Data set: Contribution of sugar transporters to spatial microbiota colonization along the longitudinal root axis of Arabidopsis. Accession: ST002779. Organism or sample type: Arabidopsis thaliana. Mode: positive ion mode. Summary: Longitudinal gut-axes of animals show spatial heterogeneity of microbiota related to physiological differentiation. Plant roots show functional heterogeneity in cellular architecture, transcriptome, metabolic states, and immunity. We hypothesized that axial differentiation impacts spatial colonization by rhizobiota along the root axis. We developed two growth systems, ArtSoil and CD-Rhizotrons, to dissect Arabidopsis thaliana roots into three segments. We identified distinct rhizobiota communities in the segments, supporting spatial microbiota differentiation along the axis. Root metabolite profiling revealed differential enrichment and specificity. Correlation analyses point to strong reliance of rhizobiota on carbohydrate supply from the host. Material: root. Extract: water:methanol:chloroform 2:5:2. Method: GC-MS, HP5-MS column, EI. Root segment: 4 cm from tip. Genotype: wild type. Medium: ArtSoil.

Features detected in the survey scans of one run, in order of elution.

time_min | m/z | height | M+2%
24.30 | 118.998 | 3.0e3 | -
24.36 | 192.993 | 4.2e3 | -
24.38 | 328.026 | 2.9e3 | -
24.40 | 192.992 | 4.0e3 | -
24.40 | 328.030 | 2.8e3 | -
24.43 | 255.015 | 3.4e3 | -
24.48 | 327.021 | 9.0e3 | -
24.48 | 400.990 | 3.0e3 | -
24.48 | 505.103 | 2.5e3 | -
24.48 | 129.070 | 5.8e3 | -
24.48 | 319.155 | 3.6e3 | 19
24.48 | 205.096 | 3.4e3 | -
24.48 | 207.157 | 3.2e3 | -
24.48 | 189.075 | 2.7e3 | -
24.48 | 221.082 | 1.6e4 | -
24.48 | 204.098 | 1.3e4 | -
24.48 | 451.213 | 5.7e3 | 23
24.48 | 504.104 | 3.8e3 | -
24.49 | 217.103 | 2.1e4 | 11
24.49 | 355.068 | 2.1e4 | 24
24.49 | 437.199 | 1.6e4 | -
24.49 | 169.067 | 8.4e3 | -
24.49 | 343.028 | 4.3e3 | -
24.49 | 429.086 | 1.9e4 | 29
24.49 | 503.104 | 6.6e3 | -
24.49 | 295.101 | 4.5e3 | 24
24.49 | 369.118 | 2.6e3 | -
24.49 | 271.115 | 6.2e3 | -
24.49 | 191.089 | 5.3e3 | -
24.49 | 243.121 | 4.8e3 | -
24.50 | 439.199 | 3.8e3 | -
24.50 | 205.100 | 3.3e3 | -
24.50 | 103.055 | 2.8e3 | -
24.51 | 269.039 | 2.5e3 | -
24.52 | 329.029 | 2.9e3 | -
24.52 | 328.032 | 2.8e3 | -
24.53 | 329.033 | 2.7e3 | -
24.53 | 346.088 | 2.5e3 | -
24.53 | 343.032 | 3.8e3 | -
24.59 | 403.039 | 2.7e3 | -
24.63 | 271.115 | 4.2e3 | -
24.63 | 192.995 | 4.2e3 | -
24.63 | 321.119 | 2.2e4 | 11
24.63 | 361.166 | 1.6e4 | 16
24.63 | 232.092 | 2.7e3 | -
24.63 | 331.150 | 2.7e3 | -
24.64 | 217.095 | 1.5e4 | 12
24.64 | 450.207 | 8.3e3 | 24
24.64 | 169.067 | 6.2e3 | -
24.64 | 191.087 | 3.6e3 | -
24.64 | 117.036 | 2.8e3 | -
24.64 | 243.121 | 4.6e3 | -
24.64 | 190.067 | 2.5e3 | -
24.64 | 129.036 | 3.3e3 | -
24.65 | 328.026 | 2.9e3 | -
24.69 | 207.158 | 2.8e3 | -
24.72 | 269.040 | 2.7e3 | -
24.72 | 343.036 | 3.2e3 | -
24.74 | 328.029 | 2.8e3 | -
24.75 | 236.085 | 3.4e3 | -
24.75 | 219.084 | 3.4e3 | -
24.75 | 488.364 | 4.4e3 | 12
24.75 | 179.086 | 3.7e3 | -
24.75 | 238.099 | 2.4e3 | -
24.76 | 328.030 | 3.1e3 | -
24.78 | 192.992 | 4.5e3 | -
24.78 | 207.156 | 2.9e3 | -
24.79 | 255.015 | 3.4e3 | -
24.82 | 217.090 | 4.5e3 | -
24.85 | 225.040 | 2.8e3 | -
24.86 | 328.025 | 3.0e3 | -
24.88 | 329.030 | 2.9e3 | -
24.89 | 343.031 | 3.7e3 | -
24.89 | 118.998 | 3.0e3 | -
24.91 | 403.039 | 2.6e3 | -
24.97 | 217.092 | 4.3e3 | -
24.98 | 192.994 | 4.1e3 | -
25.01 | 267.006 | 5.2e3 | -
25.03 | 385.311 | 5.1e3 | -
25.04 | 217.096 | 4.6e3 | -
25.04 | 129.072 | 9.8e3 | -
25.05 | 156.005 | 3.2e3 | -
25.05 | 327.023 | 8.2e3 | -
25.05 | 67.054 | 3.1e3 | -
25.05 | 81.069 | 3.0e3 | -
25.08 | 217.092 | 4.3e3 | -
25.08 | 329.031 | 2.8e3 | -
25.09 | 255.014 | 2.9e3 | -
25.13 | 403.041 | 2.5e3 | -
25.14 | 406.080 | 2.8e3 | -
25.15 | 269.035 | 2.8e3 | -
25.17 | 192.994 | 4.2e3 | -
25.18 | 403.038 | 2.5e3 | -
25.19 | 192.996 | 3.6e3 | -
25.20 | 343.036 | 3.1e3 | -
25.24 | 343.031 | 3.5e3 | -
25.25 | 328.029 | 3.1e3 | -
25.25 | 118.998 | 2.8e3 | -
25.26 | 192.993 | 4.2e3 | -
25.26 | 403.041 | 2.7e3 | -
25.28 | 328.032 | 2.9e3 | -
25.32 | 329.031 | 2.6e3 | -
25.33 | 207.157 | 3.0e3 | -
25.34 | 217.091 | 3.4e3 | -
25.37 | 192.995 | 4.2e3 | -
25.37 | 403.046 | 2.5e3 | -
25.40 | 328.029 | 3.3e3 | -
25.44 | 430.091 | 2.6e3 | -
25.45 | 343.029 | 3.6e3 | -
25.48 | 192.996 | 3.8e3 | -
25.48 | 255.015 | 3.2e3 | -
25.51 | 118.996 | 2.6e3 | -
25.52 | 162.969 | 2.4e3 | -
25.55 | 192.994 | 4.2e3 | -
25.56 | 328.025 | 2.9e3 | -
25.57 | 328.029 | 3.1e3 | -
25.59 | 217.090 | 3.3e3 | -
25.59 | 267.005 | 5.6e3 | -
25.60 | 327.023 | 8.8e3 | -
25.60 | 255.015 | 3.1e3 | -
25.61 | 503.103 | 5.0e3 | -
25.61 | 343.030 | 3.8e3 | -
25.61 | 295.100 | 2.8e3 | -
25.62 | 431.084 | 4.1e3 | -
25.62 | 222.084 | 2.7e3 | -
25.62 | 504.103 | 2.4e3 | -
25.62 | 221.082 | 9.7e3 | -
25.63 | 357.066 | 4.0e3 | -
25.66 | 328.026 | 3.1e3 | -
25.67 | 217.091 | 3.4e3 | -
25.69 | 316.195 | 4.1e3 | -
25.69 | 343.032 | 3.4e3 | -
25.69 | 662.438 | 5.2e3 | 13
25.70 | 647.415 | 1.0e4 | 10
25.72 | 217.088 | 2.9e3 | -
25.74 | 269.038 | 2.5e3 | -
25.76 | 328.028 | 3.0e3 | -
25.77 | 329.028 | 2.9e3 | -
25.78 | 342.012 | 4.4e3 | -
25.81 | 328.024 | 2.9e3 | -
25.82 | 118.997 | 3.0e3 | -
25.87 | 192.993 | 3.9e3 | -
25.89 | 328.022 | 2.8e3 | -
25.90 | 217.090 | 3.0e3 | -
25.90 | 328.028 | 3.1e3 | -
25.96 | 415.027 | 2.6e3 | -
25.96 | 328.027 | 2.6e3 | -
25.96 | 217.086 | 2.9e3 | -
